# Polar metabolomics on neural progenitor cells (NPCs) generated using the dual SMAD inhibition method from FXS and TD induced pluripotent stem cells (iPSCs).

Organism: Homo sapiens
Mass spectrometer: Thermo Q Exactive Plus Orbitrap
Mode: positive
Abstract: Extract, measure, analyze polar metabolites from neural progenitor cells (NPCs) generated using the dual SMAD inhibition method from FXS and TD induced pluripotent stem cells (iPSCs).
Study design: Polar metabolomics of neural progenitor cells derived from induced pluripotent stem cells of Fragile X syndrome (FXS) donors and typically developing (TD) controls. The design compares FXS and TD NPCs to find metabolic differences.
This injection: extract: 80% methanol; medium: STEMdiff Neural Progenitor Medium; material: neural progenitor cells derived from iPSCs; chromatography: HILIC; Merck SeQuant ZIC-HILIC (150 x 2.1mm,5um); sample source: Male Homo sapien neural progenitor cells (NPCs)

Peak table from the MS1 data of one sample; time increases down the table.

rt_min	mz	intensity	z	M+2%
2.99	543.005	1.3e5	-	-
2.99	398.266	9.3e4	-	-
2.99	133.032	8.3e4	-	-
2.99	226.123	6.4e4	-	-
2.99	225.196	6.4e4	-	-
2.99	528.329	5.7e4	-	-
3.02	448.290	7.3e4	-	-
3.02	123.081	4.6e4	-	-
3.04	388.342	1.5e5	-	-
3.04	104.053	1.1e5	-	-
3.04	615.713	8.0e4	3	-
3.04	106.053	5.9e4	-	-
3.04	402.357	5.7e4	-	-
3.04	134.081	5.5e4	-	-
3.04	173.165	5.1e4	-	-
3.06	174.058	2.1e5	-	-
3.06	146.063	1.4e5	-	-
3.06	601.038	1.1e5	-	-
3.06	304.282	1.0e5	-	-
3.06	544.457	1.0e5	-	-
3.06	285.094	6.9e4	-	-
3.06	270.103	6.6e4	-	-
3.06	150.027	4.9e4	-	-
3.09	89.071	1.8e5	-	-
3.09	557.680	7.8e4	-	-
3.09	483.634	7.7e4	-	-
3.11	355.063	6.6e5	1	-
3.11	153.091	4.5e4	-	-
3.11	283.175	4.3e4	-	-
3.14	202.180	5.2e5	1	-
3.14	318.279	1.5e5	-	-
3.14	164.082	1.2e5	-	-
3.14	533.443	8.6e4	-	-
3.14	133.097	6.3e4	-	-
3.14	664.456	5.2e4	-	-
3.14	163.087	4.9e4	-	-
3.14	388.254	4.9e4	-	-
3.16	150.058	2.3e5	-	-
3.16	132.121	7.7e4	-	-
3.16	198.113	6.0e4	-	-
3.18	284.197	1.2e5	-	-
3.18	124.112	5.5e4	-	-
3.18	199.108	5.3e4	-	-
3.21	348.326	1.5e5	-	-
3.21	124.053	1.1e5	-	-
3.21	188.128	9.3e4	-	-
3.21	278.211	8.2e4	-	-
3.21	290.165	7.5e4	-	-
3.21	142.061	6.8e4	-	-
3.21	212.237	6.2e4	-	-
3.21	155.107	5.7e4	-	-
3.21	209.069	5.2e4	-	-
3.21	269.211	4.7e4	-	-
3.21	172.146	4.7e4	-	-
3.21	187.108	4.3e4	-	-
3.23	105.045	7.7e4	-	-
3.23	213.123	4.5e4	-	-
3.23	232.169	4.3e4	-	-
3.23	392.287	4.2e4	-	-
3.23	235.118	4.1e4	-	-
3.25	97.040	1.4e5	-	-
3.25	105.034	4.5e4	-	-
3.28	176.165	3.3e5	-	-
3.28	125.038	6.5e4	-	-
3.28	169.122	3.9e4	-	-
3.28	106.087	3.8e4	-	-
3.30	167.093	5.3e5	-	-
3.30	179.126	2.5e5	-	-
3.30	170.118	2.1e5	-	-
3.30	160.097	7.2e4	-	-
3.33	122.081	2.9e5	-	-
3.33	89.108	2.3e5	-	-
3.33	85.011	7.4e4	-	-
3.33	184.073	5.1e4	-	-
3.35	250.093	2.7e5	-	-
3.35	206.048	9.0e4	-	-
3.35	171.138	4.8e4	-	-
3.35	571.687	4.6e4	-	-
3.35	199.170	4.0e4	-	-
3.37	170.092	1.7e5	-	-
3.37	131.016	7.6e4	-	-
3.37	199.037	6.5e4	-	-
3.37	102.038	6.0e4	-	-
3.37	154.086	5.7e4	-	-
3.37	161.092	4.8e4	-	-
3.37	211.108	4.4e4	-	-
3.37	171.157	3.9e4	-	-
3.40	176.038	3.6e5	-	-
3.40	116.062	5.3e4	-	-
3.40	165.091	5.1e4	-	-
3.40	664.457	4.6e4	-	-
3.40	147.080	4.4e4	-	-
3.40	223.173	4.0e4	-	-
3.40	213.094	3.7e4	-	-
3.42	210.197	1.3e5	-	-
3.42	244.098	5.4e4	-	-
3.42	197.103	5.2e4	-	-
3.45	157.097	7.9e4	-	-
3.45	185.111	5.4e4	-	-
3.45	377.229	5.4e4	-	-
3.45	117.074	4.9e4	-	-
3.45	562.343	4.8e4	-	-
3.45	198.124	3.8e4	-	-
3.47	169.097	2.6e5	-	-
3.47	149.071	6.8e4	-	-
3.47	220.118	4.7e4	-	-
3.49	141.077	4.1e4	-	-
3.52	210.079	8.3e4	-	-
3.54	153.066	1.8e5	-	-
3.54	100.051	1.6e5	-	-
3.57	252.109	1.2e5	-	-
3.57	124.039	7.7e4	-	-
3.57	93.041	5.0e4	-	-
3.59	200.237	9.3e4	-	-
3.59	187.144	6.1e4	-	-
3.59	176.143	5.6e4	-	-
3.59	153.102	5.2e4	-	-
3.61	101.108	6.8e5	-	-
3.61	215.154	6.1e5	1	-
3.61	95.061	5.7e5	-	-
3.61	124.087	5.6e5	-	-
3.61	157.170	5.2e5	-	-
3.61	169.134	4.9e5	-	-
3.61	172.112	3.8e5	-	-
3.61	155.154	3.7e5	-	-
3.61	270.315	3.6e5	1	-
3.61	113.071	3.4e5	-	-
3.61	107.061	3.4e5	-	-
3.61	85.077	3.4e5	-	-
3.61	330.315	3.0e5	-	-
3.61	242.284	3.0e5	-	-
3.61	109.076	3.0e5	-	-
3.61	115.087	2.7e5	-	-
3.61	139.123	2.7e5	-	-
3.61	103.076	2.7e5	-	-
3.61	136.087	2.6e5	-	-
3.61	217.105	2.6e5	-	-
3.61	214.253	2.4e5	-	-
3.61	200.143	2.4e5	-	-
3.61	231.120	2.3e5	-	-
3.61	131.162	2.3e5	-	-
3.61	121.040	2.2e5	-	-
3.61	279.093	2.2e5	-	-
3.61	149.074	2.1e5	-	-
3.61	209.138	2.1e5	-	-
3.61	261.131	2.0e5	-	-
3.61	197.165	1.8e5	-	-
3.61	125.107	1.7e5	-	-
3.61	302.284	1.7e5	-	-
3.61	175.098	1.6e5	-	-
3.61	305.157	1.5e5	-	-
3.61	346.310	1.5e5	-	-
3.61	168.069	1.4e5	-	-
3.61	120.102	1.3e5	-	-
3.61	243.185	1.3e5	-	-
3.61	185.111	1.2e5	-	-
3.61	143.118	1.1e5	-	-
3.61	233.079	1.1e5	-	-
3.61	368.425	1.1e5	-	-
3.61	185.128	1.0e5	-	-
3.61	138.103	1.0e5	-	-
3.61	94.066	1.0e5	-	-
3.61	136.112	9.2e4	-	-
3.61	173.079	8.8e4	-	-
3.61	267.180	8.8e4	-	-
3.61	147.076	8.1e4	-	-
3.61	300.202	7.9e4	-	-
3.61	133.076	7.8e4	-	-
3.61	283.175	7.5e4	-	-
3.61	71.074	7.5e4	-	-
3.61	128.144	7.4e4	-	-
3.61	188.107	7.3e4	-	-
3.61	290.165	7.2e4	-	-
3.61	388.254	6.9e4	-	-
3.61	121.076	6.8e4	-	-
3.61	198.128	6.6e4	-	-
3.61	388.394	6.0e4	-	-
3.61	137.107	5.8e4	-	-
3.61	204.051	5.8e4	-	-
3.61	171.138	5.7e4	-	-
3.61	108.081	5.6e4	-	-
3.61	174.149	5.5e4	-	-
3.61	113.060	5.5e4	-	-
3.61	127.123	5.5e4	-	-
3.61	127.050	5.1e4	-	-
3.64	532.439	2.0e5	-	-
3.64	134.081	1.3e5	-	-
3.64	522.597	9.7e4	-	-
3.64	106.087	8.3e4	-	-
3.64	339.264	8.1e4	-	-
3.64	277.105	8.0e4	-	-
3.64	141.102	7.2e4	-	-
3.64	203.107	5.2e4	-	-
3.64	199.170	5.0e4	-	-
3.64	141.051	4.6e4	-	-
3.66	391.284	1.7e5	-	-
3.66	124.076	1.5e5	-	-
3.66	173.165	5.3e4	-	-
3.66	123.081	5.3e4	-	-
3.69	274.055	2.6e5	-	-
3.69	109.032	2.4e5	-	-
3.69	100.022	2.2e5	-	-
3.69	139.050	1.7e5	-	-
3.69	273.058	8.0e4	-	-
3.69	352.248	5.9e4	-	-
3.69	158.173	5.7e4	-	-
3.71	134.060	4.6e5	-	-
3.71	196.078	4.0e5	1	-
3.71	195.081	1.2e5	-	-
3.71	171.078	1.1e5	-	-
3.71	137.046	6.8e4	-	-
3.71	136.076	6.2e4	-	-
3.71	277.128	4.9e4	-	-
3.73	154.990	4.8e4	-	-
3.76	149.082	1.6e5	-	-
3.76	226.118	1.3e5	-	-
3.76	234.185	1.2e5	-	-
3.76	244.154	1.1e5	-	-
3.76	170.087	1.1e5	-	-
3.76	167.082	7.6e4	-	-
3.76	219.080	7.4e4	-	-
3.76	170.092	7.4e4	-	-
3.76	273.070	6.7e4	-	-
3.76	494.566	6.0e4	-	-
3.76	176.092	5.6e4	-	-
3.76	182.093	5.4e4	-	-
3.78	126.066	2.4e5	-	-
3.78	123.092	1.1e5	-	-
3.78	105.111	7.2e4	-	-
3.78	226.180	6.2e4	-	-
3.78	277.180	5.5e4	-	-
3.78	150.077	5.4e4	-	-
3.78	181.097	4.8e4	-	-
3.78	154.061	4.2e4	-	-
3.80	87.100	4.6e5	-	-
3.80	200.184	3.2e5	-	-
3.80	99.056	2.8e5	-	-
3.80	87.092	2.6e5	-	-
3.80	144.927	2.0e5	-	-
3.80	407.269	1.9e5	-	-
3.80	163.098	1.8e5	-	-
3.80	71.074	1.4e5	-	-
3.80	98.080	1.1e5	-	-
3.80	261.120	1.1e5	-	-
3.80	213.139	8.4e4	-	-
3.80	296.243	6.5e4	-	-
3.80	146.154	6.4e4	-	-
3.80	126.092	6.4e4	-	-
3.80	96.081	6.2e4	-	-
3.80	142.061	6.1e4	-	-
3.80	267.180	6.0e4	-	-
3.80	174.091	5.5e4	-	-
3.80	194.154	5.5e4	-	-
3.80	192.102	5.5e4	-	-
3.80	211.144	5.2e4	-	-
3.80	107.071	4.8e4	-	-
3.80	185.154	4.8e4	-	-
3.80	189.123	4.6e4	-	-
3.80	124.041	4.6e4	-	-
3.80	353.207	4.2e4	-	-
3.83	227.125	9.8e4	-	-
3.83	344.228	8.7e4	-	-
3.83	256.263	7.6e4	-	-
3.83	160.116	6.8e4	-	-
3.83	122.060	6.4e4	-	-
3.83	550.628	6.1e4	-	-
3.83	186.008	6.0e4	-	-
3.83	103.087	5.0e4	-	-
3.83	517.429	4.9e4	-	-
3.83	113.091	4.9e4	-	-
3.83	327.078	4.8e4	-	-
3.83	186.076	4.1e4	-	-
3.83	195.138	4.0e4	-	-
3.85	218.211	2.2e5	-	-
3.85	145.097	1.5e5	-	-
3.85	156.077	1.0e5	-	-
3.85	101.116	7.1e4	-	-
3.85	168.946	5.8e4	-	-
3.85	125.038	4.6e4	-	-
3.88	229.155	1.3e5	-	-
3.88	139.098	5.4e4	-	-
3.88	264.196	4.3e4	-	-
3.88	272.222	4.1e4	-	-
3.92	85.029	1.4e5	-	-
3.92	233.152	9.9e4	-	-
3.92	148.112	6.8e4	-	-
3.92	244.933	4.8e4	-	-
3.92	73.085	4.3e4	-	-
3.92	173.129	4.3e4	-	-
3.95	209.102	6.7e4	-	-
3.95	197.129	4.8e4	-	-
3.95	105.074	4.7e4	-	-
3.97	128.954	6.4e5	-	-
3.97	232.167	1.7e5	-	-
3.97	150.113	1.5e5	-	-
3.97	176.143	5.2e4	-	-
3.97	141.051	4.5e4	-	-
4.00	101.035	7.6e4	-	-
4.00	161.082	6.0e4	-	-
4.00	126.128	4.3e4	-	-
4.02	186.222	9.8e4	-	-
4.02	102.067	5.8e4	-	-
4.02	127.050	4.9e4	-	-
4.02	195.113	4.1e4	-	-
4.04	232.145	1.5e5	-	-
4.04	156.102	1.2e5	-	-
4.04	254.102	6.7e4	-	-
4.04	161.092	5.3e4	-	-
4.04	236.149	4.2e4	-	-
4.04	158.165	4.0e4	-	-
4.07	172.043	2.2e5	-	-
4.09	268.104	4.2e5	-	-
4.09	128.071	2.3e5	-	-
4.09	159.157	1.3e5	-	-
4.09	531.408	7.5e4	-	-
4.09	419.315	6.0e4	-	-
4.09	165.091	4.5e4	-	-
4.09	168.113	4.2e4	-	-
4.11	144.102	2.6e5	-	-
4.11	103.076	2.2e5	-	-
4.11	128.107	1.5e5	-	-
4.11	177.106	5.1e4	-	-
4.11	105.070	4.3e4	-	-
4.14	306.072	1.4e5	-	-
4.14	179.093	9.5e4	-	-
4.14	114.128	9.4e4	-	-
4.14	509.170	7.8e4	-	-
4.14	147.102	7.6e4	-	-
4.14	191.093	7.2e4	-	-
4.14	489.213	6.9e4	-	-
4.14	175.090	6.9e4	-	-
4.14	111.044	5.3e4	-	-
4.16	288.253	2.7e5	-	-
4.16	455.185	2.0e5	-	-
4.16	222.155	1.6e5	-	-
4.16	149.096	7.2e4	-	-
4.16	208.133	6.3e4	-	-
4.16	307.106	6.2e4	-	-
4.16	99.067	5.1e4	-	-
4.16	186.112	4.6e4	-	-
4.19	266.079	5.9e5	1	-
4.19	222.147	3.0e5	-	-
4.19	125.082	2.1e5	-	-
4.19	222.092	1.9e5	-	-
4.19	137.082	1.8e5	-	-
4.19	309.184	1.7e5	-	-
4.19	163.075	1.7e5	-	-
4.19	282.053	1.1e5	-	-
4.19	380.221	1.1e5	-	-
4.19	76.040	9.7e4	-	-
4.19	130.050	9.4e4	-	-
4.19	239.128	8.3e4	-	-
4.19	399.236	8.2e4	-	-
4.19	164.037	8.0e4	-	-
4.19	205.064	7.0e4	-	-
4.19	251.089	6.7e4	-	-
4.19	190.050	6.5e4	-	-
4.19	96.056	6.3e4	-	-
4.19	274.139	5.2e4	-	-
4.21	295.205	4.5e5	1	-
4.21	140.082	3.1e5	-	-
4.21	280.169	2.9e5	-	-
4.21	372.319	2.5e5	-	-
4.21	217.105	2.3e5	-	-
4.21	392.221	2.0e5	-	-
4.21	220.515	1.9e5	-	-
4.21	138.066	1.9e5	-	-
4.21	123.067	1.6e5	-	-
4.21	148.087	1.5e5	-	-
4.21	305.157	1.4e5	-	-
4.21	213.160	1.3e5	-	-
4.21	150.103	1.2e5	-	-
4.21	153.077	1.0e5	-	-
4.21	295.168	1.0e5	-	-
4.21	238.180	9.9e4	-	-
4.21	203.103	9.4e4	-	-
4.21	135.067	8.9e4	-	-
4.21	206.067	8.5e4	-	-
4.21	118.069	7.4e4	-	-
4.21	73.814	7.2e4	-	-
4.21	100.936	6.9e4	-	-
4.21	232.075	6.8e4	-	-
4.21	139.098	5.8e4	-	-
4.21	150.091	5.6e4	-	-
4.21	199.185	4.9e4	-	-
4.21	171.138	4.7e4	-	-
4.23	74.061	6.7e5	-	-
4.23	310.216	5.6e5	1	-
4.23	902.467	5.5e5	1	22
4.23	709.390	2.9e5	1	-
4.23	487.188	2.1e5	-	-
4.23	708.297	2.0e5	-	-
4.23	923.396	1.8e5	-	-
4.23	76.257	1.3e5	-	-
4.23	675.319	8.0e4	-	-
4.23	154.086	6.9e4	-	-
4.23	222.923	5.7e4	-	-
4.26	683.306	5.4e5	2	-
4.26	285.124	4.1e5	-	-
4.26	90.055	4.1e5	-	-
